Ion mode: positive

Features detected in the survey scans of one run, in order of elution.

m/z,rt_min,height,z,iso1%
402.832,15.18,1.2e1,-,-
142.997,15.19,3.4e1,-,-
241.900,15.19,2.3e1,-,-
624.652,15.19,1.7e1,-,-
523.513,15.19,1.5e1,-,-
137.973,15.19,1.5e1,-,-
101.512,15.20,4.3e1,-,-
594.616,15.20,3.2e1,-,-
580.602,15.20,2.9e1,-,-
674.668,15.20,2.0e1,-,-
518.489,15.20,1.8e1,-,-
183.964,15.20,1.4e1,-,-
215.893,15.20,1.1e1,-,-
596.642,15.20,2.7e1,-,-
568.595,15.20,2.5e1,-,-
498.523,15.20,2.2e1,-,-
633.643,15.20,1.3e1,-,-
207.024,15.20,1.2e1,-,-
631.605,15.20,8.1e0,-,-
244.898,15.21,2.5e1,-,-
582.595,15.21,2.1e1,-,-
506.487,15.21,1.9e1,-,-
648.667,15.21,1.7e1,-,-
689.687,15.21,1.4e1,-,-
546.516,15.22,2.2e1,-,-
182.196,15.22,1.4e1,-,-
573.513,15.22,1.0e1,-,-
288.907,15.22,7.1e0,-,-
512.531,15.23,2.9e1,-,-
102.093,15.23,1.5e1,-,-
644.613,15.23,1.5e1,-,-
577.561,15.24,1.8e1,-,-
629.605,15.24,1.5e1,-,-
111.284,15.24,1.0e1,-,-
538.550,15.25,3.5e1,-,-
285.919,15.25,1.5e1,-,-
178.997,15.25,1.4e1,-,-
240.898,15.25,1.1e1,-,-
102.013,15.25,9.1e0,-,-
142.992,15.26,3.5e1,-,-
550.546,15.26,3.2e1,-,-
114.022,15.26,2.3e1,-,-
528.468,15.26,1.1e1,-,-
146.987,15.26,3.1e1,-,-
554.568,15.26,3.0e1,-,-
618.594,15.26,2.7e1,-,-
110.023,15.26,2.7e1,-,-
659.645,15.26,1.1e1,-,-
147.953,15.26,9.8e0,-,-
105.958,15.26,5.1e0,-,-
507.280,15.27,2.9e1,-,-
652.669,15.27,1.8e1,-,-
716.210,15.27,1.6e1,-,-
112.972,15.27,1.3e1,-,-
413.298,15.27,8.1e0,-,-
454.444,15.27,7.1e0,-,-
101.514,15.28,4.0e1,-,-
616.618,15.28,1.6e1,-,-
521.502,15.28,1.5e1,-,-
497.490,15.28,1.5e1,-,-
615.559,15.28,1.5e1,-,-
692.703,15.28,1.2e1,-,-
112.968,15.28,1.1e1,-,-
927.248,15.29,1.9e1,-,-
167.993,15.29,1.6e1,-,-
131.536,15.29,8.1e0,-,-
245.887,15.30,4.3e1,-,-
338.354,15.30,3.5e1,-,-
560.533,15.30,3.0e1,-,-
101.971,15.30,1.8e1,-,-
556.588,15.30,1.6e1,-,-
555.567,15.30,1.0e1,-,-
629.574,15.30,1.0e1,-,-
495.856,15.30,1.0e1,-,-
586.544,15.31,2.1e1,-,-
286.921,15.31,1.8e1,-,-
583.619,15.31,1.7e1,-,-
605.604,15.31,1.6e1,-,-
541.565,15.31,1.5e1,-,-
694.711,15.31,1.0e1,-,-
453.795,15.32,2.9e1,-,-
606.593,15.32,2.7e1,-,-
575.531,15.32,1.2e1,-,-
247.891,15.32,8.5e0,-,-
562.540,15.33,3.7e1,-,-
101.013,15.33,3.6e1,-,-
580.602,15.33,2.9e1,-,-
549.527,15.33,2.5e1,-,-
100.963,15.33,2.5e1,-,-
715.204,15.33,2.2e1,-,-
589.579,15.33,2.1e1,-,-
579.567,15.33,2.0e1,-,-
522.512,15.34,3.9e1,-,-
591.573,15.34,1.8e1,-,-
570.614,15.34,1.5e1,-,-
258.923,15.34,1.1e1,-,-
730.726,15.34,7.1e0,-,-
526.542,15.35,3.6e1,-,-
600.573,15.35,1.9e1,-,-
658.647,15.35,1.7e1,-,-
468.466,15.35,1.7e1,-,-
102.512,15.35,1.2e1,-,-
109.524,15.35,1.0e1,-,-
207.024,15.35,9.1e0,-,-
627.566,15.35,8.1e0,-,-
115.970,15.36,4.4e1,-,-
633.626,15.36,1.9e1,-,-
670.654,15.36,1.7e1,-,-
302.914,15.36,1.3e1,-,-
124.969,15.36,1.2e1,-,-
712.660,15.36,1.0e1,-,-
557.485,15.36,6.1e0,-,-
590.576,15.37,3.4e1,-,-
634.647,15.37,3.2e1,-,-
715.213,15.37,2.6e1,-,-
646.641,15.37,2.4e1,-,-
506.494,15.37,2.3e1,-,-
619.591,15.37,1.8e1,-,-
244.899,15.37,1.7e1,-,-
456.466,15.37,1.3e1,-,-
105.962,15.37,9.1e0,-,-
339.363,15.37,7.1e0,-,-
241.894,15.37,2.3e1,-,-
672.644,15.37,2.1e1,-,-
636.646,15.38,4.0e1,-,-
618.605,15.38,3.4e1,-,-
568.600,15.38,3.1e1,-,-
523.513,15.38,2.0e1,-,-
645.634,15.38,1.4e1,-,-
507.481,15.38,1.3e1,-,-
714.686,15.38,1.3e1,-,-
145.963,15.39,4.3e1,-,-
284.918,15.39,4.2e1,-,-
576.558,15.39,3.3e1,-,-
101.512,15.39,3.0e1,-,-
682.696,15.39,1.1e1,-,-
605.595,15.40,2.3e1,-,-
549.538,15.40,1.6e1,-,-
440.424,15.40,6.1e0,-,-
632.628,15.41,3.2e1,-,-
560.536,15.41,3.0e1,-,-
286.918,15.41,2.4e1,-,-
167.992,15.41,1.4e1,-,-
530.489,15.41,1.4e1,-,-
136.026,15.41,1.0e1,-,-
622.646,15.42,3.9e1,-,-
595.609,15.42,2.9e1,-,-
674.671,15.42,2.6e1,-,-
484.498,15.42,2.3e1,-,-
185.992,15.42,8.1e0,-,-
548.537,15.42,4.1e1,-,-
142.997,15.42,3.4e1,-,-
565.568,15.42,3.2e1,-,-
634.632,15.42,3.2e1,-,-
600.560,15.42,1.8e1,-,-
113.973,15.42,1.6e1,-,-
928.271,15.42,1.3e1,-,-
522.518,15.43,3.8e1,-,-
551.554,15.43,2.9e1,-,-
602.584,15.43,2.9e1,-,-
496.499,15.43,2.7e1,-,-
648.635,15.43,2.3e1,-,-
541.566,15.43,2.2e1,-,-
215.897,15.43,9.1e0,-,-
534.524,15.44,3.3e1,-,-
607.606,15.44,2.9e1,-,-
482.484,15.44,2.3e1,-,-
676.699,15.44,2.2e1,-,-
672.654,15.44,1.7e1,-,-
478.438,15.44,9.1e0,-,-
245.888,15.45,3.9e1,-,-
647.654,15.45,1.5e1,-,-
157.091,15.45,1.3e1,-,-
616.594,15.46,2.9e1,-,-
138.982,15.46,2.7e1,-,-
100.966,15.46,1.2e1,-,-
610.631,15.47,2.7e1,-,-
383.296,15.47,1.4e1,-,-
606.599,15.48,3.6e1,-,-
666.676,15.48,2.9e1,-,-
506.485,15.48,2.5e1,1,48
688.677,15.48,2.4e1,-,-
563.567,15.48,2.3e1,-,-
453.802,15.48,2.0e1,-,-
544.515,15.48,1.9e1,-,-
528.564,15.48,1.5e1,-,-
680.718,15.48,1.5e1,-,-
710.690,15.48,1.2e1,-,-
136.028,15.48,1.1e1,-,-
502.458,15.48,6.1e0,-,-
186.990,15.48,4.4e1,-,-
338.355,15.48,4.3e1,-,-
546.522,15.48,2.6e1,-,-
542.556,15.48,2.1e1,-,-
715.222,15.48,2.0e1,-,-
102.082,15.48,1.5e1,-,-
117.965,15.48,1.4e1,-,-
524.528,15.49,4.3e1,-,-
245.893,15.49,4.1e1,-,-
660.652,15.49,2.7e1,-,-
101.971,15.49,1.2e1,-,-
619.606,15.50,1.7e1,-,-
273.273,15.50,1.0e1,-,-
185.995,15.50,1.0e1,-,-
146.988,15.51,3.1e1,-,-
537.534,15.51,2.9e1,-,-
577.564,15.51,2.2e1,-,-
555.569,15.51,1.8e1,-,-
256.924,15.51,1.6e1,-,-
625.566,15.51,7.7e0,-,-
636.656,15.52,3.6e1,-,-
284.918,15.52,3.1e1,-,-
493.471,15.52,8.1e0,-,-
494.490,15.53,2.1e1,-,-
597.612,15.53,2.0e1,-,-
615.583,15.53,1.5e1,-,-
101.965,15.53,1.5e1,-,-
507.477,15.53,1.3e1,-,-
574.549,15.53,3.0e1,-,-
101.509,15.53,2.6e1,-,-
656.631,15.53,1.6e1,-,-
103.958,15.53,1.5e1,-,-
413.293,15.53,1.4e1,-,-
170.101,15.53,1.0e1,-,-
576.560,15.54,4.4e1,-,-
540.561,15.54,4.2e1,-,-
524.532,15.54,3.9e1,-,-
596.618,15.54,3.7e1,-,-
512.537,15.54,3.1e1,-,-
648.660,15.54,3.0e1,-,-
508.492,15.54,2.6e1,-,-
498.516,15.54,2.5e1,-,-
586.545,15.54,2.4e1,-,-
607.608,15.54,2.3e1,-,-
549.525,15.54,2.0e1,-,-
207.026,15.54,1.0e1,-,-
125.976,15.54,7.1e0,-,-
560.532,15.55,2.8e1,-,-
572.531,15.55,2.2e1,-,-
583.603,15.55,1.3e1,-,-
487.383,15.55,1.1e1,-,-
582.609,15.56,4.4e1,-,-
554.575,15.56,4.4e1,-,-
608.631,15.56,4.1e1,-,-
526.540,15.56,4.0e1,1,35
145.965,15.56,3.5e1,-,-
621.633,15.56,1.9e1,-,-
156.999,15.56,1.6e1,-,-
716.226,15.56,1.5e1,-,-
701.687,15.56,1.1e1,-,-
563.546,15.57,2.3e1,-,-
682.634,15.57,1.1e1,-,-
510.508,15.58,4.3e1,-,-
688.687,15.58,2.3e1,-,-
561.542,15.58,2.3e1,-,-
651.668,15.58,2.2e1,-,-
498.507,15.58,2.1e1,-,-
102.132,15.58,2.0e1,-,-
625.659,15.58,1.5e1,-,-
100.962,15.58,1.5e1,-,-
157.092,15.58,1.0e1,-,-
165.996,15.59,2.5e1,-,-
544.494,15.59,1.8e1,-,-
699.670,15.59,1.0e1,-,-
582.599,15.59,3.8e1,-,-
523.509,15.59,2.2e1,-,-
657.621,15.59,1.2e1,-,-
718.747,15.59,1.1e1,-,-
662.662,15.60,3.3e1,1,58
286.911,15.60,1.9e1,-,-
720.734,15.60,1.6e1,-,-
614.574,15.61,3.0e1,-,-
511.522,15.61,2.3e1,-,-
672.641,15.61,2.2e1,-,-
928.256,15.61,1.8e1,-,-
109.525,15.61,1.5e1,-,-
256.927,15.61,1.4e1,-,-
703.700,15.61,1.3e1,-,-
487.508,15.61,6.1e0,-,-
284.921,15.62,4.2e1,-,-
662.678,15.62,3.4e1,-,-
546.515,15.62,2.7e1,-,-
101.012,15.62,2.7e1,-,-
619.612,15.63,2.9e1,-,-
644.631,15.63,2.4e1,-,-
686.664,15.63,2.1e1,-,-
113.524,15.63,1.0e1,-,-
496.496,15.64,3.5e1,-,-
245.893,15.64,3.1e1,-,-
142.996,15.64,2.9e1,-,-
482.485,15.64,2.3e1,-,-
124.091,15.64,1.3e1,-,-
478.454,15.64,9.1e0,-,-
112.967,15.64,5.7e0,-,-
520.504,15.64,3.7e1,-,-
534.510,15.64,3.5e1,-,-
579.577,15.64,3.3e1,-,-
560.539,15.64,3.0e1,-,-
166.001,15.64,2.1e1,-,-
532.486,15.64,2.0e1,-,-
597.633,15.64,1.8e1,-,-
670.642,15.64,1.7e1,-,-
511.512,15.64,1.5e1,-,-
561.516,15.64,1.5e1,-,-
485.457,15.64,1.1e1,-,-
620.620,15.65,4.4e1,-,-
524.524,15.65,4.3e1,-,-
632.618,15.65,3.8e1,-,-
407.341,15.65,3.0e1,-,-
715.215,15.65,2.3e1,-,-
102.512,15.65,9.1e0,-,-
648.647,15.66,3.9e1,1,52
650.671,15.66,3.7e1,-,-
616.592,15.66,2.9e1,-,-
137.970,15.66,1.9e1,-,-
498.517,15.67,2.3e1,-,-
666.691,15.67,2.3e1,-,-
466.448,15.67,1.3e1,-,-
495.488,15.67,1.1e1,-,-
574.541,15.68,4.3e1,-,-
522.514,15.68,3.5e1,-,-
712.714,15.68,1.1e1,-,-
101.969,15.68,1.1e1,-,-
585.628,15.68,1.0e1,-,-
301.160,15.68,9.7e0,-,-
109.520,15.68,7.1e0,-,-
929.272,15.68,6.1e0,-,-
622.635,15.69,4.3e1,-,-
588.565,15.69,3.9e1,-,-
586.552,15.69,2.7e1,-,-
652.678,15.69,2.3e1,-,-
103.961,15.69,1.9e1,-,-
548.538,15.70,4.3e1,-,-
618.609,15.70,4.2e1,-,-
577.559,15.70,2.8e1,-,-
482.475,15.70,2.4e1,-,-
575.556,15.70,1.8e1,-,-
149.027,15.70,1.1e1,-,-
636.666,15.70,4.3e1,-,-
631.602,15.70,2.2e1,-,-
598.635,15.70,2.0e1,-,-
673.654,15.70,1.7e1,-,-
634.643,15.71,4.1e1,-,-
101.014,15.71,2.0e1,-,-
541.568,15.71,1.9e1,-,-
528.563,15.71,1.7e1,-,-
114.020,15.71,1.6e1,-,-
786.518,15.71,1.5e1,-,-
100.964,15.71,1.2e1,-,-
628.597,15.72,3.2e1,-,-
663.670,15.72,2.2e1,-,-
273.273,15.72,1.7e1,-,-
102.090,15.72,1.3e1,-,-
646.639,15.73,3.7e1,-,-
579.570,15.73,2.5e1,-,-
633.622,15.73,2.4e1,-,-
692.708,15.73,2.3e1,-,-
715.202,15.73,2.2e1,-,-
561.529,15.73,2.0e1,-,-
182.200,15.73,1.9e1,-,-
525.539,15.73,1.7e1,-,-
772.539,15.73,9.1e0,-,-
574.545,15.74,3.7e1,-,-
595.608,15.74,3.0e1,-,-
617.596,15.74,2.8e1,-,-
302.908,15.74,9.0e0,-,-
526.546,15.75,3.8e1,-,-
142.997,15.75,2.6e1,-,-
672.650,15.75,2.4e1,-,-
645.607,15.75,1.8e1,-,-
677.690,15.75,1.8e1,-,-
570.609,15.75,1.7e1,-,-
466.438,15.75,9.1e0,-,-
567.586,15.75,2.9e1,-,-
705.699,15.75,2.7e1,-,-
542.576,15.75,2.2e1,-,-
523.499,15.75,2.1e1,-,-
514.541,15.75,2.1e1,-,-
587.536,15.75,1.5e1,-,-
570.493,15.75,1.4e1,-,-
496.503,15.76,2.6e1,-,-
715.216,15.76,2.6e1,-,-
494.816,15.76,1.4e1,-,-
502.452,15.76,6.1e0,-,-
115.969,15.77,2.7e1,-,-
535.516,15.77,2.5e1,-,-
631.615,15.77,2.2e1,-,-
680.724,15.77,2.1e1,-,-
610.642,15.78,3.8e1,-,-
602.572,15.78,3.8e1,-,-
546.520,15.78,2.6e1,-,-
565.559,15.78,2.3e1,-,-
629.601,15.78,2.3e1,-,-
575.556,15.78,2.0e1,-,-
702.713,15.78,1.6e1,-,-
136.029,15.78,1.5e1,-,-
454.444,15.78,1.0e1,-,-
674.662,15.79,3.2e1,-,-
145.962,15.79,2.9e1,-,-
397.234,15.79,2.2e1,-,-
